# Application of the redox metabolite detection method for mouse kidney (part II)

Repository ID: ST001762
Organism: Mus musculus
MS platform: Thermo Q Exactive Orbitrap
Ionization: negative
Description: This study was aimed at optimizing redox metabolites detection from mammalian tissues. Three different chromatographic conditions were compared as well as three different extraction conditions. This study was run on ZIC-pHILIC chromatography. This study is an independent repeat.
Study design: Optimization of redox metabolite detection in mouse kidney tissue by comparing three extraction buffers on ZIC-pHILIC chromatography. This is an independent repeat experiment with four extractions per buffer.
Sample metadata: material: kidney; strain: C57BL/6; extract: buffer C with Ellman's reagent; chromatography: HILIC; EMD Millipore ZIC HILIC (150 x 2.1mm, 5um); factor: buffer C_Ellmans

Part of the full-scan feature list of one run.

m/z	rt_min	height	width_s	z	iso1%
244.130	5.32	9.0e4	9	-	-
360.050	5.32	8.3e4	6	-	-
254.221	5.32	8.1e4	7	-	-
242.221	5.32	7.8e4	4	-	-
360.072	5.34	6.6e5	32	-	-
574.968	5.35	2.3e5	16	1	35
315.034	5.35	2.0e5	7	-	-
135.986	5.35	1.8e5	7	-	-
253.119	5.35	1.6e5	19	-	-
158.127	5.35	1.2e5	10	-	-
582.019	5.35	1.0e5	16	-	-
152.985	5.35	9.3e4	6	-	-
232.986	5.35	8.8e4	4	-	-
244.986	5.35	8.1e4	4	-	-
372.957	5.37	1.4e5	37	-	-
103.015	5.37	5.7e5	19	-	-
584.977	5.37	5.6e5	41	-	-
188.045	5.37	5.3e5	25	-	-
146.046	5.37	2.3e5	38	-	-
814.922	5.37	2.0e5	18	-	-
99.009	5.37	1.9e5	12	-	-
87.885	5.37	1.7e5	19	-	-
284.268	5.37	1.4e5	6	-	-
381.990	5.37	1.1e5	4	-	-
585.011	5.37	9.9e4	3	-	-
394.760	5.37	7.9e4	4	-	-
245.047	5.40	5.3e5	16	1	15
399.236	5.40	2.7e5	18	-	-
336.020	5.40	1.7e5	8	-	-
148.033	5.40	1.7e5	23	-	-
235.121	5.40	1.4e5	3	-	-
251.004	5.40	1.2e5	10	-	-
361.075	5.40	1.2e5	12	-	-
301.057	5.42	2.1e5	30	1	24
90.031	5.42	2.0e5	13	-	-
297.153	5.42	1.4e5	15	-	-
137.941	5.42	1.2e5	9	-	-
182.995	5.42	1.0e5	19	-	-
264.161	5.44	2.0e5	80	-	-
86.000	5.44	1.9e5	12	-	-
115.021	5.44	1.8e5	22	-	-
112.986	5.44	1.5e5	37	-	-
200.041	5.44	1.3e5	6	-	-
351.978	5.44	1.1e5	7	-	-
288.041	5.44	1.1e5	3	-	-
108.004	5.44	1.1e5	34	-	-
289.037	5.47	2.0e5	19	-	-
235.082	5.47	1.9e5	13	-	-
217.035	5.47	1.9e5	26	-	-
456.940	5.47	1.8e5	19	-	-
625.952	5.47	1.8e5	4	-	-
283.104	5.47	1.6e5	13	-	-
585.981	5.47	1.3e5	35	-	-
277.944	5.47	1.1e5	12	-	-
270.976	5.47	1.0e5	4	-	-
227.072	5.47	9.1e4	4	-	-
275.041	5.47	8.6e4	4	-	-
381.990	5.47	8.6e4	7	-	-
425.989	5.47	8.5e4	3	-	-
293.124	5.47	8.4e4	6	-	-
223.028	5.47	8.1e4	7	-	-
309.984	5.47	7.8e4	4	-	-
144.975	5.49	1.9e5	53	-	-
143.035	5.49	1.6e5	18	-	-
171.066	5.49	1.4e5	9	-	-
200.174	5.49	1.0e5	13	-	-
192.998	5.49	9.6e4	7	-	-
584.018	5.49	9.0e4	23	-	-
193.063	5.52	1.8e5	12	-	-
89.033	5.52	1.6e5	6	-	-
193.008	5.52	1.4e5	12	-	-
253.039	5.52	1.3e5	12	-	-
182.010	5.52	1.1e5	6	-	-
553.004	5.52	9.1e4	6	-	-
224.083	5.52	8.8e4	9	-	-
161.046	5.54	8.1e5	21	-	-
387.077	5.54	3.3e5	13	-	-
89.029	5.54	2.6e5	16	-	-
290.093	5.54	2.3e5	10	-	-
193.080	5.54	2.1e5	9	-	-
224.011	5.54	1.9e5	19	-	-
490.953	5.54	1.6e5	24	-	-
273.006	5.54	1.0e5	5	-	-
239.077	5.54	1.0e5	6	-	-
287.990	5.54	7.9e4	4	-	-
89.027	5.57	1.1e6	10	-	-
255.097	5.57	2.3e5	11	-	-
159.030	5.57	1.8e5	18	-	-
89.032	5.57	1.6e5	10	-	-
122.968	5.57	1.5e5	19	-	-
227.104	5.57	1.5e5	18	-	-
297.047	5.57	1.4e5	18	-	-
117.056	5.57	1.2e5	6	-	-
287.923	5.57	1.2e5	4	-	-
387.152	5.57	1.2e5	12	-	-
170.010	5.57	1.2e5	13	-	-
394.923	5.57	1.1e5	10	-	-
203.104	5.57	1.0e5	10	-	-
394.089	5.57	7.9e4	6	-	-
194.046	5.59	7.9e5	37	-	-
